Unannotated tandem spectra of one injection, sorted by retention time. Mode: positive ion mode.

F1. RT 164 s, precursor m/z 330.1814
high (> 30 %) at m/z 70.047 84.033 120.073 141.095 152.087 169.094 183.109 199.120 217.132 245.128 270.161 298.155.
mid (10–30 %) at m/z 72.065 102.043 119.966 138.078 139.084 146.050 148.078 175.031 178.106 197.067 218.136 225.107 227.105 229.121 307.176 316.168.

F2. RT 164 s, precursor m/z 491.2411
high (> 30 %) at m/z 104.041 116.063 120.073 201.104 217.133 229.101 245.131 263.138 360.195 376.170.
mid (10–30 %) at m/z 70.048 119.982 137.123 181.091 199.129 199.864 202.107 218.134 230.102 233.135 246.128 247.136 328.169 330.163 337.166 358.158.
low (≤ 10 %) at m/z 197.089 227.111.

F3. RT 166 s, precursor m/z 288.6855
high (> 30 %) at m/z 110.062 178.130 223.154.
mid (10–30 %) at m/z 83.049 95.048 116.063 224.162 251.153.
low (≤ 10 %) at m/z 70.049 86.085 105.059 111.065 158.090 179.130 183.140 206.125 221.147 229.156 233.144 252.155.

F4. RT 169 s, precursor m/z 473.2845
high (> 30 %) at m/z 229.151.
mid (10–30 %) at m/z 217.131 218.135 230.157.
low (≤ 10 %) at m/z 70.048 120.070 152.065 183.145 215.140 245.133 246.131 263.132 275.136.

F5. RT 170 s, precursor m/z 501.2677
high (> 30 %) at m/z 155.077 183.147 213.085 230.111 233.128 337.228.
mid (10–30 %) at m/z 70.048 136.066 172.101 184.076 204.140 211.146 217.132 229.099 240.167 245.136 252.134 261.120 263.132 269.160 283.155 290.146 292.018 301.191 342.186 366.229 408.192.
low (≤ 10 %) at m/z 137.071.

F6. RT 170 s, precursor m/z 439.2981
high (> 30 %) at m/z 229.153 326.209.
mid (10–30 %) at m/z 183.148 211.140.
low (≤ 10 %) at m/z 70.053 86.083 98.049 195.111 230.155 325.851 327.210.

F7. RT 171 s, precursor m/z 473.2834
high (> 30 %) at m/z 229.153.
mid (10–30 %) at m/z 70.048 120.071 183.145 198.048 217.133 218.138 230.153 245.123 257.078 358.200.
low (≤ 10 %) at m/z 145.073 159.061 221.121 231.163 238.115 244.142 247.150 254.153 256.169 261.172 282.169 336.125 360.211 362.204 377.266 446.179 457.056.

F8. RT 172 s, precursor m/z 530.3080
high (> 30 %) at m/z 127.081 155.078 229.156.
mid (10–30 %) at m/z 230.158.
low (≤ 10 %) at m/z 70.049 120.074 274.157 284.140 302.153.

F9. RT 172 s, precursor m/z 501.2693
high (> 30 %) at m/z 155.076 183.146 230.113 233.127 337.226.
mid (10–30 %) at m/z 70.048 127.080 136.070 211.139 213.086 217.129 231.113 245.126 252.137 261.122 301.188 329.187 338.230 365.222.
low (≤ 10 %) at m/z 184.149 188.092 204.143 218.135 240.167 269.165 273.126 302.187 408.195.

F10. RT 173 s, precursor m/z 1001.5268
high (> 30 %) at m/z 155.076 183.149 230.112 252.133 337.225 365.221 594.326.
mid (10–30 %) at m/z 217.136 229.152 231.117 233.129 245.128 261.123 338.232 390.185 408.183 595.319 596.324 744.412.
low (≤ 10 %) at m/z 120.074 240.174 262.125 269.166 366.218 440.245 512.290 741.396 773.402.

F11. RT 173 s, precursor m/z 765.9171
high (> 30 %) at m/z 229.154.
mid (10–30 %) at m/z 155.075 230.148 337.227 530.299.
low (≤ 10 %) at m/z 127.080 217.131 252.132 261.121 284.142 302.149 365.218 376.231 531.299 594.326 595.335.

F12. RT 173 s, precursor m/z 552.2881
high (> 30 %) at m/z 183.145 229.153 296.134 342.142 439.192 440.199.
mid (10–30 %) at m/z 86.086 120.058 171.065 172.109 184.139 190.109 195.072 202.114 211.143 214.132 217.070 252.124 292.214 297.145 308.190 324.233 332.140 398.217 432.207 438.220 441.194.
low (≤ 10 %) at m/z 198.057.

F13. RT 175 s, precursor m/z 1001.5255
high (> 30 %) at m/z 230.115 252.135 337.221 365.221 594.325 595.319 1001.520.
mid (10–30 %) at m/z 155.077 183.145 211.143 217.136 229.153 233.128 245.136 261.120 338.225 390.179 500.290 512.276 528.285 744.397.
low (≤ 10 %) at m/z 218.123 366.227 476.252 529.282 530.301 562.274 577.302.

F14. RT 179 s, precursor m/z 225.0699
high (> 30 %) at m/z 179.055 207.057.
mid (10–30 %) at m/z 180.060 181.069.
low (≤ 10 %) at m/z 81.051 128.038 167.054 170.058 180.006 197.065 208.053.

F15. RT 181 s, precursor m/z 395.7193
high (> 30 %) at m/z 70.048 120.072 136.071 147.037 217.135 229.154 233.129 245.130 261.125.
mid (10–30 %) at m/z 91.043 137.073 155.081 184.154 197.122 218.133 219.151 234.138 238.121 244.104 246.126 262.117 272.120 273.121 286.171 302.165.
low (≤ 10 %) at m/z 139.063 249.127 393.203.

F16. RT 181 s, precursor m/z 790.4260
high (> 30 %) at m/z 229.154 383.229.
mid (10–30 %) at m/z 233.128 245.129 261.125 286.178 384.238 408.193 530.295 790.416.
low (≤ 10 %) at m/z 120.074 136.068 155.078 217.130 230.158 390.178 562.262.

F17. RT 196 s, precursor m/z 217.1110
high (> 30 %) at m/z 159.064.
mid (10–30 %) at m/z 130.058 149.841 168.060 173.076.
low (≤ 10 %) at m/z 127.001 134.035 138.973 158.053 176.070 179.043 183.065 200.080.

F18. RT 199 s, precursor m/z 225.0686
high (> 30 %) at m/z 179.056 180.057 207.055.
mid (10–30 %) at m/z 152.046 197.068 208.055 225.065.
low (≤ 10 %) at m/z 120.034 171.048 199.098 210.121.

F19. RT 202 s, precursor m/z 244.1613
high (> 30 %) at m/z 145.042 159.064 172.066 175.065 184.067 192.030 210.099 224.104 242.154.
mid (10–30 %) at m/z 158.057 160.072 161.069 162.049 170.049 174.068 176.070 201.055 212.103 241.153.

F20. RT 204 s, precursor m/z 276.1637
high (> 30 %) at m/z 176.062 258.148 276.160.
mid (10–30 %) at m/z 123.059 146.049 158.049 159.055 175.061 177.064 186.048 198.089 199.040 200.098 202.086 257.261 259.152 274.184.
low (≤ 10 %) at m/z 120.037 160.067 162.049 174.075 178.046 189.064 201.073 212.093 214.103 222.114 260.149.

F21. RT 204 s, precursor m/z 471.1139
high (> 30 %) at m/z 247.052.
mid (10–30 %) at m/z 167.111 169.169 248.051 256.127.
low (≤ 10 %) at m/z 162.025 227.110 240.115 246.138 250.995 255.872 263.132 325.229 356.067.

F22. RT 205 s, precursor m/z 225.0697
high (> 30 %) at m/z 179.057 207.053.
mid (10–30 %) at m/z 152.043 180.060.
low (≤ 10 %) at m/z 153.042 171.051 197.066 208.056.

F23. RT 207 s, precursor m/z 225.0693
high (> 30 %) at m/z 179.057.
mid (10–30 %) at m/z 180.059 207.053.
low (≤ 10 %) at m/z 152.043 170.061 171.055 197.069 208.056.

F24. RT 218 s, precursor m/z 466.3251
high (> 30 %) at m/z 131.077 227.145 319.241 320.237 337.252 412.287.
mid (10–30 %) at m/z 109.096 143.090 171.106 173.970 183.106 189.126 199.148 209.130 210.130 211.145 213.162 223.145 225.164 229.151 237.141 239.083 241.197 243.171 260.142 295.238 338.258 413.298.

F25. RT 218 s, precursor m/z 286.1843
high (> 30 %) at m/z 159.063 172.068 175.060 184.077 198.086 270.183 286.182.
mid (10–30 %) at m/z 104.042 105.022 143.083 154.060 158.055 177.061 185.079 186.091 188.066 196.070 199.098 200.078 212.103 213.106 226.113 268.982 271.195.
low (≤ 10 %) at m/z 142.063 176.057 230.117 240.140.

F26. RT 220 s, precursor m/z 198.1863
high (> 30 %) at m/z 159.069 179.068 192.985.

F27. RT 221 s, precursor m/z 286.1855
high (> 30 %) at m/z 130.057 159.063 183.074 184.075 198.090 199.091 212.102 270.187.
mid (10–30 %) at m/z 84.069 141.054 146.055 155.003 156.084 158.056 160.073 162.052 172.070 173.071 175.057 176.070 185.078 186.048 188.073 200.062 202.095 226.116 244.181 269.184.

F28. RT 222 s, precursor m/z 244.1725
high (> 30 %) at m/z 159.065 160.068 244.170.
mid (10–30 %) at m/z 172.071 173.077 184.072.
low (≤ 10 %) at m/z 104.941 120.037 130.043 131.055 144.084 146.057 158.054 162.057 167.070 168.084 169.086 171.073 174.052 175.063 185.078 186.080 195.998 196.076 198.828 201.082 242.156 242.293.

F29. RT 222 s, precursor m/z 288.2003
high (> 30 %) at m/z 159.062 270.185 286.180 288.197.
mid (10–30 %) at m/z 172.071 175.059 184.067 186.057 198.090 202.080 271.195.
low (≤ 10 %) at m/z 99.032 123.108 146.051 147.068 154.057 158.075 160.067 162.060 174.054 177.065 183.060 200.107 201.073 211.082 214.196 272.135 285.153.

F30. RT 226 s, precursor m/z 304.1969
high (> 30 %) at m/z 286.180.
mid (10–30 %) at m/z 159.066 174.054 184.080 287.181.
low (≤ 10 %) at m/z 160.091 176.064 177.035 183.065 186.053 188.067 191.050 198.088 213.116 230.107 237.102 244.162 257.148 268.170 295.196 302.235.

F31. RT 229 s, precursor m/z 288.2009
high (> 30 %) at m/z 159.063 270.185.
mid (10–30 %) at m/z 160.069 172.073 184.071 185.079 198.090 286.182.
low (≤ 10 %) at m/z 147.059 158.053 175.062 183.062 186.088 199.090 271.184.

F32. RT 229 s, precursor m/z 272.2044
high (> 30 %) at m/z 159.065 172.071 184.073 270.187.
mid (10–30 %) at m/z 160.065 168.081 175.058 185.074 188.067.
low (≤ 10 %) at m/z 146.049 156.076 162.052 167.078 171.065 173.077 174.088 176.061 186.092 198.081 199.089 240.129.

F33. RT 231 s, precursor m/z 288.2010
high (> 30 %) at m/z 159.064 172.073 184.074 185.083 198.089 270.186 286.181.
mid (10–30 %) at m/z 146.049 160.071 162.051 175.057 176.069 183.064 188.071 271.184.
low (≤ 10 %) at m/z 132.072 144.041 145.050 147.060 155.051 158.055 173.076 174.054 177.044 202.078 213.107 226.119 245.748.

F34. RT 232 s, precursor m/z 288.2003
high (> 30 %) at m/z 159.064 286.184 288.199.
mid (10–30 %) at m/z 162.049 172.069 175.059 184.073 186.082 198.092.
low (≤ 10 %) at m/z 123.109 143.083 145.042 147.061 158.058 161.063 173.063 180.082 185.077 188.071 199.100 200.068 202.083 212.112 226.126 227.841 228.136 268.171 270.190.

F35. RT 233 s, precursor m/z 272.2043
high (> 30 %) at m/z 159.063 172.071 184.073 185.081 270.186.
mid (10–30 %) at m/z 160.066 168.081 173.074 175.062 186.084 199.094.
low (≤ 10 %) at m/z 124.065 128.102 130.056 132.035 143.060 145.052 146.057 162.049 167.067 170.083 177.120 187.098 188.065 198.091 201.082 226.151.

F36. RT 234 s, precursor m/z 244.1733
high (> 30 %) at m/z 159.064 184.071 244.170.
mid (10–30 %) at m/z 160.066 172.073 185.079 242.155.
low (≤ 10 %) at m/z 120.039 130.056 145.042 158.057 168.076 173.078 175.057 186.082 198.089.

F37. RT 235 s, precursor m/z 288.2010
high (> 30 %) at m/z 159.062 175.059 198.089 286.179.
mid (10–30 %) at m/z 130.058 146.056 158.060 162.045 172.066 176.065 183.065 184.067 199.096 202.087 240.135.
low (≤ 10 %) at m/z 145.050 157.073 173.139 182.092 185.078 186.072 188.064 192.056 201.064 212.107 214.119 226.130 228.139.

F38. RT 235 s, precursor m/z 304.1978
high (> 30 %) at m/z 286.181.
mid (10–30 %) at m/z 159.069 172.071 174.051 175.062 176.071 198.088 200.062 287.182.
low (≤ 10 %) at m/z 144.084 158.054 160.067 173.080 189.073 196.070 197.080 199.094 215.121 227.120 229.113 256.167 284.158 288.175.

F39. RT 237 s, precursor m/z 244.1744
high (> 30 %) at m/z 159.064 172.072.
mid (10–30 %) at m/z 160.067.
low (≤ 10 %) at m/z 158.056 173.079 186.059.

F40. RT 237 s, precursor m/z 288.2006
high (> 30 %) at m/z 159.063 286.181 288.197.
mid (10–30 %) at m/z 172.071 174.054 175.061 176.062 184.071 198.093.
low (≤ 10 %) at m/z 107.028 146.056 147.067 156.069 160.066 162.052 173.074 183.062 185.085 186.055 187.059 188.071 199.090 200.099 202.083 212.107 214.122 240.148 270.191.

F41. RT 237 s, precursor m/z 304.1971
high (> 30 %) at m/z 286.181.
mid (10–30 %) at m/z 159.063 175.057 287.185.
low (≤ 10 %) at m/z 130.058 146.055 158.055 160.073 172.075 176.067 184.074 185.078 186.052 198.089 240.137 254.153 268.170 304.193.

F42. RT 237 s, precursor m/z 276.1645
high (> 30 %) at m/z 159.062 175.061 176.062 274.185.
mid (10–30 %) at m/z 147.066 168.069 172.070 188.069 202.083 221.981 229.094 258.155 273.202 276.164.
low (≤ 10 %) at m/z 146.056 160.071 163.060 185.089 186.078 186.836 201.019 210.879 257.180.

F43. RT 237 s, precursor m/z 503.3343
high (> 30 %) at m/z 244.171 260.166.
mid (10–30 %) at m/z 245.174 304.189.
low (≤ 10 %) at m/z 85.019 153.123 171.132 216.113 238.095 243.157 246.140 246.929 261.179 269.216 272.204 286.166 288.197 344.106 355.238.

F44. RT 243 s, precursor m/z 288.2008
high (> 30 %) at m/z 159.064 172.073 175.059 184.074 286.183.
mid (10–30 %) at m/z 144.040 146.048 147.063 156.076 160.065 162.051 176.063 183.065 186.083 188.070 198.089 199.093.
low (≤ 10 %) at m/z 120.037 143.080 158.059 174.049 177.058 200.098 202.083 212.104 213.106 226.124 270.183.

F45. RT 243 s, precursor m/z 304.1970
high (> 30 %) at m/z 159.062 160.066 175.059 176.064 286.184.
mid (10–30 %) at m/z 146.058 158.055 174.053 186.048 188.073 201.076 201.136 204.067 214.082 215.089 256.165 287.189 302.178.
low (≤ 10 %) at m/z 130.058 147.065 161.061 177.069 201.941 202.077 203.057 216.062 224.113 284.161.

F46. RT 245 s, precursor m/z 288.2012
high (> 30 %) at m/z 159.064 172.070 175.059 184.074 198.090 286.181.
mid (10–30 %) at m/z 146.053 158.058 160.072 162.051 176.066 183.065 188.066 199.097 200.073 202.087 212.103.
low (≤ 10 %) at m/z 130.057 144.041 147.066 148.067 173.072 174.052 185.081 186.062 187.060 240.138 270.183.

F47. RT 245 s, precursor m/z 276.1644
high (> 30 %) at m/z 175.060 274.179 276.166.
mid (10–30 %) at m/z 132.035 147.061 159.065 162.049 176.065 178.046 186.091 188.068 202.086 203.086 273.202.
low (≤ 10 %) at m/z 130.053 146.058 160.040 161.034 163.051 173.078 174.051 187.089 189.089 190.056 192.065 204.094 230.112 258.162.

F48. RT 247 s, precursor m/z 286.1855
high (> 30 %) at m/z 159.064 172.074 175.062 184.074 198.089 286.182.
mid (10–30 %) at m/z 146.057 162.052 176.068 183.064 185.077 188.067 270.184 284.204.
low (≤ 10 %) at m/z 130.063 144.041 158.058 160.070 171.069 173.076 174.052 186.069 199.094 200.092 202.084 212.107 213.116 226.124.

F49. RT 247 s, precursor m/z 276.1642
high (> 30 %) at m/z 175.060 188.067 274.182.
mid (10–30 %) at m/z 146.057 147.063 158.057 159.062 162.054 172.071 174.055 176.063 178.046 186.087 189.077 202.085.
low (≤ 10 %) at m/z 94.053 130.065 132.039 160.064 161.077 164.054 190.101 200.107 202.155 203.096 214.878 216.892 258.141.

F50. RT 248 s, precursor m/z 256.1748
high (> 30 %) at m/z 146.058 175.058 186.052 188.068 200.071.
mid (10–30 %) at m/z 93.041 147.059 159.065 172.068 173.080 184.077 185.072 202.090.
low (≤ 10 %) at m/z 130.169 161.077 162.058 168.068 169.070 174.054 176.066 184.206 193.863 198.092 199.107 201.087 209.892 210.935 214.086.

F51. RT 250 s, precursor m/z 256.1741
high (> 30 %) at m/z 175.060 186.052.
mid (10–30 %) at m/z 146.056 172.072 184.075 188.064.
low (≤ 10 %) at m/z 122.057 130.065 133.048 145.050 147.062 154.055 157.050 159.061 168.081 173.077 174.053 176.064 176.891 185.089 187.098 200.079 201.079 214.089 256.178.

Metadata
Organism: Pseudomonas aeruginosa
Instrument: microTOF LC
Genotype: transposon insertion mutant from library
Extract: ethyl acetate/methanol
Strain: PA14
Dataset: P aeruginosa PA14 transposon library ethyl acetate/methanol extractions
